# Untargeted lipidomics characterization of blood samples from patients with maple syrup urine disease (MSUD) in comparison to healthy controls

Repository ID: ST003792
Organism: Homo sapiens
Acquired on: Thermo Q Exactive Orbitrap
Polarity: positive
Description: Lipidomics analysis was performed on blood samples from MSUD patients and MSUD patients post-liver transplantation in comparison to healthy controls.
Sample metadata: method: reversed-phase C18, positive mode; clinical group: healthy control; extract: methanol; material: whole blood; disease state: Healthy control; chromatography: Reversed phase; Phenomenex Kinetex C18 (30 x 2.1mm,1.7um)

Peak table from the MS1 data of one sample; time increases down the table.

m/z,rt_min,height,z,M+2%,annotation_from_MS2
744.5530,2.68,4.2e6,1,-,C41H78NO8P [M+H]+
862.6241,2.68,4.1e6,1,-,
445.1197,2.68,3.2e6,1,-,
725.5558,2.68,2.7e6,-,-,
768.5530,2.68,1.3e6,1,-,
761.6275,2.68,7.3e5,-,-,
704.5254,2.68,6.7e5,-,-,PC 30:1; C38H74NO8P [M+H]+
790.5586,2.70,1.6e7,1,-,
706.5382,2.70,7.5e6,1,-,PC 30:0; C38H76NO8P [M+H]+
840.5737,2.70,5.4e6,1,15,
776.5803,2.70,8.1e5,1,-,
605.5490,2.70,5.3e5,-,-,C39H74O5 [M+H-H2O]+
719.5409,2.70,4.9e5,-,-,
882.6052,2.70,4.0e5,-,-,
806.5684,2.72,1.1e8,1,28,
732.5530,2.72,5.8e7,1,-,
729.5897,2.72,5.0e7,1,-,SM 36:2;O2; C41H81N2O6P [M+H]+
832.5839,2.72,6.3e6,1,-,
840.6207,2.72,4.2e6,1,-,
369.3513,2.72,4.0e6,-,-,C27H45+
770.5676,2.72,3.9e6,1,-,C43H81NO8P+
816.5736,2.72,1.5e6,-,-,
794.5651,2.72,1.3e6,1,-,
866.6305,2.72,8.0e5,-,-,
855.6930,2.72,7.5e5,1,-,
616.1753,2.72,6.9e5,-,-,
714.5064,2.72,6.1e5,-,-,
1487.1450,2.72,6.1e5,-,-,
782.5685,2.74,2.2e8,1,-,
717.5898,2.74,1.2e7,1,11,
184.0733,2.74,8.4e6,1,-,
816.6211,2.74,4.1e6,1,-,
720.5530,2.74,3.7e6,1,11,PC 31:0; C39H78NO8P [M+H]+
159.0417,2.74,9.6e5,-,-,
189.6397,2.74,9.0e5,-,-,
185.0573,2.74,8.6e5,-,-,
804.5482,2.74,7.7e5,1,-,
858.6026,2.74,6.1e5,-,-,PC 42:8; C50H84NO8P [M+H]+
820.5242,2.74,4.3e5,-,-,
758.5688,2.77,5.4e8,1,-,C42H81NO8P+
761.5778,2.77,1.3e7,-,-,
764.5216,2.77,2.6e6,1,-,
700.5715,2.77,1.1e6,-,-,HexCer 34:1;O2; C40H77NO8 [M+H]+
690.5064,2.77,9.5e5,-,-,
784.5829,2.79,1.1e8,1,-,
740.5222,2.79,2.1e7,1,-,C41H75NO8P+
716.5223,2.79,1.8e7,1,10,
746.5689,2.79,7.4e6,1,-,
820.5847,2.79,7.2e5,1,-,C47H83NO8P+
677.5502,2.79,4.9e5,-,-,
822.5395,2.79,4.5e5,-,-,
766.5736,2.81,1.7e7,1,-,PC O-36:5; C44H80NO7P [M+H]+
766.5374,2.81,1.1e7,1,-,
796.5837,2.81,5.1e6,1,27,C45H83NO8P+
842.6357,2.81,9.2e5,1,-,
734.5688,2.83,1.3e8,1,11,
731.6058,2.83,8.4e7,1,12,
768.5884,2.83,2.2e7,1,20,
772.5841,2.83,1.2e7,1,-,C43H83NO8P+
742.5737,2.83,1.1e7,1,-,C40H82NNaO7P+
742.5363,2.83,1.1e7,1,-,
748.5273,2.83,4.1e6,1,-,C43H75NO7P+
792.5887,2.83,3.6e6,1,-,
756.5507,2.83,1.5e6,-,-,
818.5999,2.83,9.0e5,-,-,
704.5232,2.83,8.2e5,-,-,
130.1591,2.83,5.6e5,-,-,
760.5842,2.85,5.0e8,1,12,PC 34:1; C42H82NO8P [M+H]+
794.6046,2.85,1.2e7,1,-,PC O-38:5; C46H84NO7P [M+H]+
834.5997,2.85,1.0e7,1,-,C48H85NO8P+
798.5401,2.85,1.8e6,1,-,
818.6380,2.85,1.4e6,1,-,
1494.1454,2.85,8.6e5,-,-,
190.1435,2.85,7.1e5,-,-,
730.5383,2.85,4.5e5,-,-,
724.5270,2.87,2.2e7,1,13,C41H75NO7P+
536.1651,2.87,1.4e7,1,31,
757.6217,2.87,9.4e6,1,-,SM 38:2;O2; C43H85N2O6P [M+H]+
783.6371,2.87,4.4e6,1,-,C45H87N2O6P [M+H]+
700.5269,2.87,3.5e6,1,-,
692.5222,2.87,2.2e6,-,-,
1478.1149,2.87,1.4e6,1,48,
780.5882,2.87,1.2e6,-,-,
774.5424,2.87,6.6e5,1,-,
1335.8493,2.87,4.6e5,-,-,
786.5999,2.89,3.4e8,1,-,C44H85NO8P+
810.5998,2.89,1.1e8,1,-,C46H84NO8P [M+H]+
718.5378,2.89,6.2e7,1,11,
750.5427,2.89,1.0e7,1,-,C43H77NO7P+
789.6091,2.89,9.0e6,-,-,
748.5845,2.89,6.0e6,1,-,
745.6217,2.89,3.9e6,-,-,C42H85N2O6P [M+H]+
792.5527,2.89,1.4e6,1,-,
832.5820,2.89,8.8e5,1,-,
756.5893,2.89,7.1e5,-,-,
868.6536,2.89,4.3e5,1,-,
768.5534,2.91,4.2e7,1,12,
744.5535,2.91,2.9e7,1,-,
720.5894,2.91,1.9e7,1,11,PC O-32:0; C40H82NO7P [M+H]+
774.6002,2.91,1.7e7,1,13,
836.6146,2.91,7.5e6,1,-,
538.5191,2.91,5.5e6,-,-,Cer 34:1;O2; C34H67NO3 [M+H]+
809.6521,2.91,4.9e6,-,-,
738.5429,2.91,2.8e6,1,14,
520.5086,2.91,2.8e6,-,-,Cer 34:1;O2; C34H67NO3 [M+H-H2O]+
844.6532,2.91,1.5e6,1,-,
782.6044,2.91,1.1e6,-,-,
803.6612,2.91,6.1e5,-,-,
1462.0807,2.91,6.1e5,-,-,
754.5973,2.91,4.2e5,-,-,
812.6138,2.93,5.1e7,1,15,
746.6049,2.93,3.3e7,1,-,
744.5890,2.93,1.2e7,1,-,
794.5681,2.93,2.5e6,1,-,
771.6373,2.93,2.2e6,-,-,C44H88N2O6P+
820.6202,2.93,1.9e6,1,-,
429.3726,2.93,1.0e6,-,-,C29H49O2+
824.6123,2.93,7.8e5,1,-,C47H87NO8P+
153.1385,2.93,6.3e5,-,-,C9H17N2+
764.5572,2.93,5.3e5,-,-,
762.6002,2.95,8.6e7,1,12,
759.6372,2.95,7.1e7,1,-,
702.5428,2.95,2.3e7,1,11,
796.6203,2.95,2.1e7,1,14,
776.5584,2.95,7.2e6,1,-,C45H79NO7P+
1337.8668,2.95,5.2e6,1,-,
1311.8509,2.95,4.8e6,1,32,
1354.8933,2.95,2.7e6,-,-,
1328.8776,2.95,2.2e6,1,-,
800.6149,2.95,2.2e6,1,-,C45H87NO8P+
732.5546,2.95,2.1e6,1,-,C40H79NO8P+
788.6154,2.97,1.8e8,1,14,C44H87NO8P+
785.6527,2.97,6.6e7,1,-,
752.5584,2.97,5.3e7,1,15,
772.6204,2.97,7.4e6,1,-,
838.6303,2.97,4.8e6,1,17,
822.6352,2.97,2.6e6,1,-,PC O-40:5; C48H88NO7P [M+H]+
610.1838,2.97,2.1e6,1,38,
734.6053,2.97,8.3e5,1,-,PC O-33:0; C41H84NO7P [M+H]+
758.6048,2.97,8.0e5,-,-,
826.5707,2.97,6.8e5,-,-,C47H82NNaO7P+
807.6344,2.97,4.6e5,-,-,
811.6679,2.99,1.1e8,1,-,SM 42:3;O2; C47H91N2O6P [M+H]+
537.5351,2.99,1.5e7,-,-,
778.5737,2.99,7.8e6,1,-,
728.5583,2.99,7.5e6,1,-,
815.6336,2.99,4.0e6,-,-,
846.6686,2.99,2.2e6,-,-,
848.6506,2.99,8.7e5,1,-,
677.5500,2.99,7.7e5,-,-,
383.3306,2.99,6.4e5,1,-,
864.6473,2.99,4.3e5,1,-,
746.5694,3.01,2.7e7,1,12,
773.6533,3.01,2.4e7,-,-,
831.6943,3.01,4.4e6,1,-,
796.5843,3.01,2.9e6,1,-,C45H83NO8P+
532.4392,3.01,2.0e6,-,-,
837.6832,3.01,1.8e6,1,-,
716.5586,3.01,1.5e6,-,-,
772.5850,3.01,1.5e6,-,-,
1134.7868,3.01,1.3e6,1,-,
634.5401,3.01,1.3e6,1,-,
766.5749,3.01,1.2e6,1,-,
515.4128,3.01,7.5e5,-,-,
714.6032,3.01,7.4e5,1,-,
1108.7709,3.01,6.6e5,-,-,
777.6156,3.01,6.2e5,-,-,
550.2174,3.01,5.9e5,1,-,
799.6686,3.04,3.7e7,1,-,SM 41:2;O2; C46H91N2O6P [M+H]+
748.6212,3.04,1.8e7,1,12,PC O-34:0; C42H86NO7P [M+H]+
663.4538,3.04,5.9e6,1,-,
680.4799,3.04,3.9e6,1,-,
764.5744,3.04,2.1e6,-,-,
825.6848,3.04,1.8e6,-,-,
722.5095,3.04,1.5e6,-,-,
802.6320,3.04,1.4e6,1,-,
829.6788,3.04,1.3e6,1,-,
367.3358,3.04,6.3e5,1,-,
738.6021,3.04,4.6e5,1,19,
780.5898,3.06,1.4e7,1,19,
774.6346,3.06,7.9e6,1,-,PC O-36:1; C44H88NO7P [M+H]+
1339.8825,3.06,7.4e6,1,35,
1356.9093,3.06,3.5e6,1,37,
610.5402,3.06,3.0e6,1,12,
824.6507,3.06,2.8e6,1,-,PC O-40:4; C48H90NO7P [M+H]+
972.7342,3.06,2.2e6,-,-,
264.2685,3.06,7.1e5,1,-,
558.4883,3.06,6.7e5,1,-,
550.6278,3.06,4.2e5,1,-,
813.6835,3.08,4.2e8,1,-,
787.6683,3.08,2.2e8,1,14,
730.5740,3.08,1.5e7,1,15,
636.5558,3.08,3.8e6,1,-,DG 36:3; C39H70O5 [M+NH4]+
816.6465,3.08,3.5e6,1,13,
835.6655,3.08,3.3e6,1,-,
850.6681,3.08,2.1e6,1,-,PC O-42:5; C50H92NO7P [M+H]+
871.7372,3.08,2.0e6,1,-,
809.6505,3.08,1.7e6,-,-,
851.6379,3.08,1.1e6,1,-,
684.2018,3.08,7.9e5,-,-,
203.4185,3.08,6.2e5,-,-,
565.5665,3.10,1.7e7,1,-,
839.6992,3.10,9.1e6,1,-,SM 44:3;O2; C49H95N2O6P [M+H]+
1136.8022,3.10,2.2e6,1,29,
623.6198,3.10,1.6e6,-,-,
876.6830,3.10,1.5e6,1,-,PC O-44:6; C52H94NO7P [M+H]+
826.6649,3.10,1.2e6,-,-,
756.5903,3.10,1.1e6,1,-,
806.6043,3.10,8.6e5,-,-,C47H85NO7P+
842.6623,3.10,4.2e5,-,-,PC 40:2; C48H92NO8P [M+H]+
801.6845,3.12,8.8e7,1,14,
827.6998,3.12,1.1e7,1,-,
624.2359,3.12,2.5e6,-,-,
833.7094,3.12,2.2e6,1,-,
625.2368,3.12,1.6e6,1,23,
859.7355,3.12,7.0e5,-,-,
594.5821,3.14,2.8e6,-,-,
974.7496,3.14,2.5e6,1,-,
776.6525,3.14,2.4e6,1,-,
1367.9136,3.14,1.1e6,-,-,
788.6177,3.14,9.5e5,-,-,C44H87NO8P+
808.6210,3.14,9.4e5,1,-,
339.2894,3.14,8.6e5,-,-,
313.2736,3.14,7.5e5,-,-,
662.5724,3.14,5.9e5,-,-,
1384.9414,3.14,4.9e5,-,-,
646.6131,3.16,5.4e6,1,-,Cer 42:3;O2; C42H79NO3 [M+H]+
639.5750,3.16,2.4e6,-,-,
620.5977,3.16,2.1e6,-,-,
852.6832,3.16,1.4e6,1,-,
628.6025,3.16,1.1e6,-,-,Cer 42:3;O2; C42H79NO3 [M+H-H2O]+
758.6054,3.16,1.0e6,1,-,
815.6995,3.18,4.1e8,1,15,
841.7150,3.18,1.7e7,1,-,SM 44:2;O2; C49H97N2O6P [M+H]+
837.6814,3.18,3.9e6,1,-,
878.6992,3.18,2.5e6,1,26,
873.7528,3.18,2.2e6,1,-,
854.6984,3.18,1.6e6,1,-,PC O-42:3; C50H96NO7P [M+H]+
853.6546,3.18,1.5e6,-,-,
203.9224,3.18,5.8e5,-,-,
834.6363,3.18,5.2e5,-,-,
784.6203,3.18,5.1e5,-,-,
698.2549,3.20,5.8e6,1,47,
663.5711,3.20,1.4e6,1,16,
870.6939,3.20,7.7e5,-,-,
810.6370,3.20,5.0e5,-,-,
295.2267,3.20,4.9e5,-,-,C18H31O3+
829.7155,3.22,2.2e7,1,14,
698.6080,3.22,1.8e7,1,14,
622.6137,3.22,1.7e7,1,-,
369.3517,3.22,8.5e6,1,4,C27H45+
739.6346,3.22,3.9e6,1,13,
696.5925,3.22,3.6e6,1,-,
640.5879,3.22,3.3e6,1,-,DG 36:1; C39H74O5 [M+NH4]+
904.7593,3.22,1.7e6,1,-,
768.6873,3.22,1.6e6,1,-,
737.6194,3.22,1.0e6,1,-,
722.6079,3.22,9.9e5,1,-,
679.5661,3.22,8.7e5,-,-,
264.2686,3.22,8.5e5,-,-,
719.5377,3.22,8.3e5,-,-,
878.7436,3.22,7.1e5,1,-,
782.7038,3.22,5.5e5,-,-,
681.5823,3.22,5.1e5,-,-,
851.6972,3.22,4.2e5,-,-,
648.6292,3.25,4.2e7,1,-,
630.6187,3.25,1.0e7,-,-,
857.7177,3.25,1.0e6,-,-,
930.7743,3.25,5.8e5,1,-,
786.6374,3.25,5.7e5,-,-,
902.7433,3.25,5.1e5,1,-,
843.7315,3.27,3.8e7,1,16,
772.2742,3.27,6.6e6,1,56,
636.6296,3.27,5.6e6,-,-,Cer 41:1;O2; C41H81NO3 [M+H]+
906.7748,3.27,3.2e6,1,20,
872.7095,3.27,1.7e6,1,-,C50H98NO8P [M+H]+
618.6190,3.27,1.5e6,-,-,Cer 41:1;O2; C41H81NO3 [M+H-H2O]+
865.7136,3.27,9.0e5,-,-,
880.7592,3.27,4.6e5,1,-,
898.7257,3.27,4.5e5,1,-,PC 44:2; C52H100NO8P [M+H]+
932.7904,3.29,1.2e6,1,-,
984.7992,3.29,7.5e5,-,-,
650.6449,3.31,3.9e7,1,18,Cer 42:1;O2; C42H83NO3 [M+H]+
632.6346,3.31,9.9e6,1,19,Cer 42:1;O2; C42H83NO3 [M+H-H2O]+
676.6607,3.31,2.9e6,1,-,
672.6269,3.31,1.4e6,1,-,
737.7494,3.31,1.2e6,1,-,
658.6499,3.31,6.7e5,-,-,Cer 44:2;O2; C44H85NO3 [M+H-H2O]+
751.7649,3.31,6.0e5,-,-,
647.4595,3.33,2.5e7,1,11,
369.3520,3.33,1.4e7,1,4,C27H45+
367.3364,3.33,9.2e6,1,-,
647.5765,3.33,3.5e6,1,12,
682.6139,3.33,2.2e6,1,-,
846.2928,3.33,2.1e6,1,65,
858.7288,3.33,9.6e5,1,75,
671.5766,3.33,7.5e5,-,-,C42H80KO3+
279.2320,3.33,6.6e5,-,-,
723.6398,3.33,6.5e5,-,-,
832.7151,3.33,5.8e5,-,-,
699.5938,3.33,4.6e5,-,-,
663.5716,3.35,1.3e7,1,13,
295.2271,3.35,3.9e6,1,-,
277.2165,3.35,2.5e6,-,-,C18H29O2+
721.6246,3.35,2.2e6,-,-,
874.7251,3.35,2.0e6,-,-,
664.6604,3.35,1.9e6,1,-,
864.7646,3.35,9.2e5,1,-,
687.5703,3.35,9.0e5,1,-,
886.7505,3.35,8.4e5,1,-,
680.5982,3.35,7.3e5,-,-,
855.7440,3.35,5.3e5,-,-,
934.8028,3.35,4.3e5,1,-,
685.5539,3.35,4.2e5,1,-,
383.3312,3.37,6.6e6,1,-,
736.6448,3.37,4.0e6,-,-,
678.6767,3.37,3.8e6,1,-,Cer 44:1;O2; C44H87NO3 [M+H]+
890.7805,3.37,2.5e6,1,-,
660.6656,3.37,9.2e5,-,-,
862.7497,3.37,7.0e5,1,-,
921.3126,3.37,5.4e5,-,-,
752.6911,3.37,5.0e5,1,-,
888.7656,3.40,2.2e6,1,-,
892.7943,3.40,1.9e6,1,17,
788.6751,3.40,1.8e6,1,-,
914.7811,3.40,8.5e5,1,-,
724.6439,3.40,7.8e5,1,-,
866.7787,3.40,5.0e5,1,-,
738.6610,3.42,9.2e6,1,-,TG 42:1; C45H84O6 [M+NH4]+
918.8105,3.42,7.1e5,1,-,
764.6765,3.44,8.3e6,-,-,
790.6921,3.44,6.9e6,1,-,TG 46:3; C49H88O6 [M+NH4]+
726.6606,3.44,1.1e6,-,-,TG 41:0; C44H84O6 [M+NH4]+
916.7958,3.44,8.8e5,1,-,
840.7073,3.44,6.3e5,1,-,
429.3731,3.44,4.5e5,1,-,C29H49O2+
816.7065,3.46,6.0e6,1,-,
478.3895,3.46,1.3e6,1,-,
804.7079,3.46,9.9e5,1,-,
779.6941,3.46,8.7e5,-,-,
866.7230,3.46,7.5e5,-,-,C55H92O6 [M+NH4]+
792.7075,3.48,3.1e7,1,-,
818.7231,3.48,2.6e7,1,-,
868.7387,3.48,5.3e6,1,-,
842.7232,3.48,4.3e6,1,-,
754.6921,3.48,1.8e6,1,-,
830.7239,3.48,6.3e5,1,-,
844.7385,3.50,2.4e7,1,-,
894.7542,3.50,5.1e6,1,-,
806.7230,3.50,3.9e6,1,-,
780.7071,3.50,3.4e6,1,-,
820.7383,3.52,8.8e7,1,-,
794.7223,3.52,5.6e7,1,-,
896.7693,3.52,3.0e7,1,-,
870.7540,3.52,2.9e7,1,-,TG 52:5; C55H96O6 [M+NH4]+
768.7056,3.52,1.2e7,1,14,
920.7695,3.52,6.7e6,1,-,
858.7540,3.52,5.4e6,1,-,
832.7387,3.52,3.4e6,1,-,
946.7848,3.52,2.7e6,1,-,
153.1388,3.52,1.7e6,-,-,C9H17N2+
885.7707,3.52,1.3e6,-,-,C55H101N2O6+
492.4050,3.52,1.0e6,1,-,C30H54NO4+
521.4567,3.52,5.7e5,-,-,
937.7959,3.52,5.6e5,-,-,
851.7080,3.52,5.6e5,-,-,
495.4409,3.52,5.4e5,-,-,
908.7686,3.52,5.3e5,1,-,
838.7849,3.52,4.8e5,-,-,
940.8307,3.52,4.5e5,-,-,
883.7570,3.52,4.3e5,-,-,
872.7695,3.54,1.3e8,1,-,
846.7538,3.54,7.7e7,1,-,TG 50:3; C53H96O6 [M+NH4]+
898.7845,3.54,4.3e7,1,-,
922.7847,3.54,1.3e7,-,-,TG 56:7; C59H100O6 [M+NH4]+
834.7541,3.54,9.7e6,-,-,TG 49:2; C52H96O6 [M+NH4]+
809.7419,3.54,3.8e6,1,18,
948.7995,3.54,2.1e6,-,-,
942.8483,3.54,2.1e6,1,-,
916.8307,3.54,1.5e6,-,-,
913.7982,3.54,1.5e6,-,-,
956.8628,3.54,1.2e6,1,-,
783.7262,3.54,1.0e6,-,-,
968.8643,3.54,5.5e5,-,-,
939.8132,3.54,5.0e5,-,-,
848.7687,3.56,1.1e8,1,-,
823.7574,3.56,3.4e7,1,6,
924.7992,3.56,1.3e7,1,-,
886.7849,3.56,3.7e6,1,-,
797.7386,3.56,2.7e6,-,-,
918.8453,3.56,2.1e6,1,-,
549.4876,3.56,1.1e6,1,-,
575.5033,3.56,9.6e5,1,-,
716.6277,3.56,5.0e5,-,-,
523.4723,3.56,4.9e5,-,-,
879.7384,3.56,4.8e5,-,-,
874.7845,3.58,1.7e8,1,-,
900.8002,3.58,5.6e7,1,-,
690.6182,3.58,1.7e7,1,15,
862.7843,3.58,1.0e7,1,-,
